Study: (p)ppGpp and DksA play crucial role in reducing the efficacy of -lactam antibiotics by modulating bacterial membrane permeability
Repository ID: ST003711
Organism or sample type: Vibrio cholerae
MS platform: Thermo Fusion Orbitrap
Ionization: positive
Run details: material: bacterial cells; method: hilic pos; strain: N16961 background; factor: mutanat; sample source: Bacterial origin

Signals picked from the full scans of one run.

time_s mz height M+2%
11 686.2010 5.5e3 -
15 957.1956 5.8e3 -
15 263.2493 4.8e3 -
15 72.0809 4.7e3 -
17 760.2205 5.6e3 -
17 532.5324 5.2e3 -
20 907.4234 5.1e3 -
22 429.2404 5.0e3 -
22 778.8134 4.7e3 -
22 823.7054 4.6e3 -
24 754.9259 5.3e3 -
26 197.8733 5.6e3 -
27 828.6604 4.6e3 -
29 973.1694 5.7e3 -
29 269.2112 4.8e3 -
31 139.0696 5.3e3 -
31 123.0918 5.2e3 -
31 99.1170 4.9e3 -
33 976.1279 5.9e3 -
35 137.9436 5.0e3 -
35 553.5596 5.0e3 -
35 968.2135 4.8e3 -
35 314.7989 4.6e3 -
36 450.6107 6.7e3 -
36 612.1816 5.7e3 -
36 953.2006 5.5e3 -
36 964.2194 5.5e3 -
36 839.6042 4.7e3 -
36 222.7960 4.7e3 -
36 894.4067 4.6e3 -
38 663.4352 4.7e3 -
40 867.4863 5.4e3 -
40 226.1802 4.8e3 -
40 273.1099 4.7e3 -
42 344.2657 6.4e3 -
42 112.0758 5.9e3 -
42 855.5784 5.8e3 -
42 204.9276 5.2e3 -
42 133.0860 4.8e3 -
42 606.4653 4.8e3 -
42 388.3422 4.8e3 -
43 829.6219 6.3e3 -
43 218.1540 5.7e3 -
43 819.3630 5.2e3 -
43 538.1623 4.9e3 -
43 578.3175 4.8e3 -
43 827.6249 4.8e3 -
43 264.2533 4.8e3 -
43 907.4233 4.7e3 -
45 304.2999 6.9e3 -
45 362.9740 5.3e3 -
45 933.3082 4.9e3 -
45 331.7617 4.6e3 -
47 522.5976 6.3e3 -
54 457.3209 6.0e4 -
54 465.2286 5.2e4 -
54 389.0949 5.1e4 -
54 387.1368 4.8e4 -
54 704.5230 3.9e4 -
54 443.3053 3.6e4 -
54 357.2404 3.5e4 -
54 347.3157 2.8e4 -
54 563.2082 2.3e4 -
54 547.2110 1.7e4 -
54 686.4837 1.2e4 -
54 375.0795 9.9e3 -
56 509.2548 7.1e4 -
56 548.3466 7.0e4 -
56 620.4040 6.7e4 -
56 437.1972 6.7e4 -
56 540.4472 5.5e4 -
56 750.1887 5.3e4 -
56 664.4303 4.9e4 -
56 406.2339 4.7e4 -
56 678.5074 4.4e4 -
56 553.2810 4.3e4 -
56 584.4733 2.6e4 -
56 708.5174 2.2e4 -
56 401.2665 2.1e4 -
56 770.4738 2.1e4 -
56 539.2764 1.9e4 -
56 567.3082 1.6e4 -
58 805.5700 5.6e4 -
58 592.3726 4.8e4 -
58 752.5432 4.2e4 -
58 706.5025 4.1e4 -
58 777.5389 3.6e4 -
58 636.3990 3.0e4 -
58 708.4566 2.9e4 -
59 708.4815 7.0e4 -
59 771.4796 4.3e4 -
59 311.2582 2.8e4 -
59 741.4669 2.4e4 -
61 663.4538 6.3e4 -
61 797.4135 5.4e4 -
61 701.4103 1.7e4 -
61 501.0868 1.6e4 -
65 568.5664 6.0e4 -
65 429.2971 4.3e4 -
65 430.2099 4.3e4 -
65 390.2394 3.2e4 -
66 326.3055 7.1e4 -
66 393.7637 5.9e4 -
66 392.2160 5.0e4 -
66 488.3588 4.4e4 -
66 759.1823 4.2e4 -
66 410.2201 3.9e4 -
66 512.1928 3.0e4 -
66 350.3259 2.9e4 -
66 375.2515 2.8e4 -
68 782.5105 3.1e4 -
70 563.2653 7.2e4 -
70 297.1333 6.5e4 -
70 269.1285 5.7e4 -
70 339.2893 4.9e4 -
70 274.1650 4.4e4 -
70 571.2303 4.1e4 -
70 385.1629 1.8e4 -
70 436.2541 1.6e4 -
70 364.2332 1.6e4 -
72 485.1571 6.3e4 -
72 320.2068 5.3e4 -
72 353.2223 5.0e4 -
72 733.5194 2.1e4 -
72 288.1807 1.9e4 -
72 399.1783 1.9e4 -
72 443.2040 1.8e4 -
72 353.1362 1.5e4 -
74 336.2017 6.7e4 -
74 464.2280 5.5e4 -
74 730.3797 3.9e4 -
74 359.1466 3.7e4 -
74 123.0805 3.6e4 -
74 101.0598 1.8e4 -
74 141.0911 1.6e4 -
74 327.1207 1.6e4 -
74 155.1067 1.1e4 -
75 357.1310 6.4e4 -
75 403.1729 6.3e4 -
75 529.3834 2.6e4 -
75 415.1731 2.6e4 -
75 115.0754 2.2e4 -
77 697.4531 5.0e4 -
77 719.4660 4.1e4 -
77 675.4395 3.8e4 -
77 748.5131 2.9e4 -
79 585.3747 6.6e4 -
79 700.4311 6.4e4 -
79 704.4861 6.1e4 -
79 443.2328 5.6e4 -
79 678.4707 4.8e4 -
79 478.1973 4.3e4 -
79 702.4474 3.9e4 -
79 601.3696 3.7e4 -
79 741.4797 3.5e4 -
79 732.5172 3.4e4 -
79 333.1447 3.0e4 -
79 318.1913 3.0e4 -
79 680.4839 2.9e4 -
79 371.1006 2.1e4 -
79 713.4927 1.5e4 -
81 432.2804 7.1e4 -
81 388.2541 6.8e4 -
81 344.2279 6.7e4 -
81 346.2225 6.7e4 -
81 492.2488 6.7e4 -
81 346.3315 6.2e4 -
81 562.3433 6.1e4 -
81 694.4219 5.8e4 -
81 315.1340 5.7e4 -
81 300.2018 5.5e4 -
81 348.2746 5.0e4 -
81 766.4189 4.8e4 -
81 242.2842 4.5e4 -
81 288.2536 4.2e4 -
81 331.2227 4.1e4 -
81 540.8319 3.9e4 -
81 660.8602 3.9e4 -
81 616.8344 3.8e4 -
81 453.2096 3.7e4 -
81 372.2744 3.5e4 -
81 738.4483 3.5e4 -
81 572.8081 3.4e4 -
81 604.3542 3.4e4 -
81 648.3806 3.2e4 -
81 234.2064 3.0e4 -
81 409.1835 2.8e4 -
81 344.2544 2.8e4 -
81 585.2881 2.7e4 -
81 682.8738 2.7e4 -
81 316.1756 2.7e4 -
81 541.2621 2.7e4 -
81 639.3491 2.6e4 -
81 496.3039 2.6e4 -
81 594.8213 2.6e4 -
81 365.1573 2.6e4 -
81 710.4732 2.5e4 -
81 760.4614 2.5e4 -
81 764.4028 2.5e4 -
81 704.8862 2.4e4 -
81 792.4344 2.3e4 -
81 516.3014 2.1e4 -
81 550.7951 2.1e4 -
81 651.3992 2.0e4 -
81 497.2359 1.9e4 -
81 528.7818 1.7e4 -
81 276.2535 1.6e4 -
81 474.2913 1.4e4 -
82 321.1310 3.3e4 -
82 528.1889 3.1e4 -
82 283.1752 1.4e4 -
82 750.4449 1.3e4 -
84 470.3701 7.1e4 -
84 624.4806 7.0e4 -
84 277.1048 5.2e4 -
84 239.1489 4.4e4 -
84 679.5116 4.1e4 -
84 583.4541 3.7e4 -
84 165.0509 3.1e4 -
84 588.4097 3.0e4 -
84 158.0125 2.4e4 -
84 792.5956 2.0e4 -
84 344.2657 2.0e4 -
84 498.4015 1.7e4 -
84 215.2230 1.3e4 -
84 184.1445 7.5e3 -
86 174.1601 6.7e4 -
86 218.2115 5.9e4 -
86 362.2414 5.0e4 -
86 475.3256 4.6e4 -
86 385.3174 3.3e4 -
86 146.0812 3.1e4 -
86 313.2140 3.0e4 -
86 245.1860 2.9e4 -
86 357.2861 2.6e4 -
86 231.0993 2.5e4 -
86 256.1755 2.4e4 -
86 299.0941 1.6e4 -
86 738.5279 1.4e4 -
86 194.1176 1.4e4 -
86 200.0230 1.2e4 -
86 176.8754 1.1e4 -
86 196.9523 1.1e4 -
86 94.9297 9.5e3 -
86 79.9898 8.8e3 -
86 228.1727 8.6e3 -
86 330.2388 7.0e3 -
86 294.9295 6.7e3 -
86 98.9755 5.7e3 -
88 234.9172 3.9e4 -
88 249.1574 3.3e4 -
88 138.9384 2.8e4 -
88 231.1816 2.2e4 -
88 211.0844 2.2e4 -
88 299.1984 2.2e4 -
88 218.9433 2.0e4 -
88 272.2333 1.7e4 -
88 558.4885 1.6e4 -
88 560.4857 1.5e4 -
88 120.9664 1.4e4 -
88 209.1648 1.0e4 -
88 217.1046 9.0e3 -
88 170.1288 8.2e3 -
88 439.6399 7.2e3 -
88 300.2647 6.9e3 -
88 142.0349 6.9e3 -
88 133.0860 6.2e3 -
88 298.7258 5.7e3 -
88 600.4727 5.3e3 -
88 645.4634 4.9e3 -
90 164.0931 6.8e4 -
90 173.1285 6.7e4 -
90 296.1354 4.2e4 -
90 410.6233 3.4e4 -
90 470.5792 3.2e4 -
90 412.6206 3.1e4 -
90 544.5118 1.9e4 -
90 122.9246 1.9e4 -
90 188.8252 1.7e4 -
90 562.4832 1.5e4 -
90 452.6076 1.4e4 -
90 340.6854 1.3e4 -
90 287.7798 1.3e4 -
90 123.0717 1.0e4 -
90 236.9153 1.0e4 -
90 380.6726 1.0e4 -
90 616.4471 9.2e3 -
90 632.4212 8.3e3 -
90 694.3742 8.3e3 -
90 678.4005 8.1e3 -
90 456.6024 8.1e3 -
90 304.7427 7.4e3 -
90 564.4806 7.1e3 -
90 768.3068 6.3e3 -
90 107.0704 5.7e3 -
90 271.8059 5.6e3 -
91 336.6907 5.7e4 -
91 334.6934 3.9e4 -
91 189.0523 3.7e4 -
91 394.6493 3.4e4 -
91 186.8283 2.4e4 -
91 484.5559 2.3e4 -
91 244.7869 2.3e4 -
91 318.7195 2.2e4 -
91 542.5144 1.8e4 -
91 208.9613 1.7e4 -
91 392.6519 1.7e4 -
91 466.5844 1.5e4 -
91 271.1307 1.4e4 -
91 134.0813 1.4e4 -
91 454.6051 1.4e4 -
91 138.0914 1.2e4 -
91 197.0687 1.2e4 -
91 213.8472 1.1e4 -
91 482.5585 1.0e4 -
91 602.4702 9.7e3 -
91 604.4673 9.3e3 -
91 526.5405 9.2e3 -
91 511.5749 8.4e3 -
91 170.8544 8.3e3 -
91 495.6010 8.3e3 -
91 324.7115 7.8e3 -
91 421.6684 7.6e3 -
91 497.5983 7.6e3 -
91 569.5335 7.5e3 -
91 448.2543 7.0e3 -
91 534.2912 6.5e3 -
91 676.4029 6.2e3 -
91 708.3512 6.2e3 -
91 123.0678 6.0e3 -
91 202.1802 5.8e3 -
91 98.9189 5.7e3 -
91 215.1254 5.6e3 -
91 376.6782 5.1e3 -
91 766.3093 5.0e3 -
93 262.7580 4.9e4 -
93 114.8939 4.8e4 -
93 260.7609 4.6e4 -
93 136.0618 4.0e4 -
93 338.6880 3.7e4 -
93 320.7168 3.3e4 -
93 396.6466 2.9e4 -
93 468.5818 2.8e4 -
93 124.0524 2.8e4 -
93 486.5531 2.4e4 -
93 159.1128 2.3e4 -
93 151.0965 2.2e4 -
93 264.7554 2.2e4 -
93 322.7140 2.0e4 -
93 408.6260 1.9e4 -
93 116.8910 1.6e4 -
93 472.5765 1.5e4 -
93 414.6180 1.5e4 -
93 528.5378 1.4e4 -
93 363.7098 1.4e4 -
93 618.4444 1.4e4 -
93 446.2384 1.3e4 -
93 361.7124 1.3e4 -
93 289.7771 1.2e4 -
93 378.6751 1.2e4 -
93 182.0924 1.1e4 -
93 398.6441 1.1e4 -
93 692.3769 1.1e4 -
93 123.0388 1.0e4 -
93 248.7814 9.0e3 -
93 347.7357 8.9e3 -
93 505.1834 8.8e3 -
93 636.4160 8.6e3 -
93 365.7072 8.4e3 -
93 721.5066 8.3e3 -
93 696.3713 7.4e3 -
93 302.7456 7.2e3 -
93 116.0529 7.1e3 -
93 548.5064 7.0e3 -
93 402.2124 6.5e3 -
93 112.0506 5.8e3 -
93 100.1122 5.5e3 -
93 293.1748 5.4e3 -
93 587.5050 5.1e3 -
93 556.4913 5.0e3 -
93 123.1355 4.9e3 -
95 246.7840 2.3e4 -
95 69.0449 2.3e4 -
95 96.9219 1.7e4 -
95 880.5023 1.2e4 -
95 202.1074 1.1e4 -
95 485.2577 1.0e4 -
95 241.1547 8.5e3 -
95 173.0784 7.7e3 -
95 168.1230 6.9e3 -
95 436.2543 5.4e3 -
95 354.2259 4.9e3 -
97 798.7816 5.0e4 -
97 192.1594 5.0e4 -
97 817.7139 4.3e4 -
97 819.7112 3.5e4 -
97 815.7165 3.1e4 -
97 800.7788 3.0e4 -
97 349.0546 2.9e4 -
97 840.6403 2.8e4 -
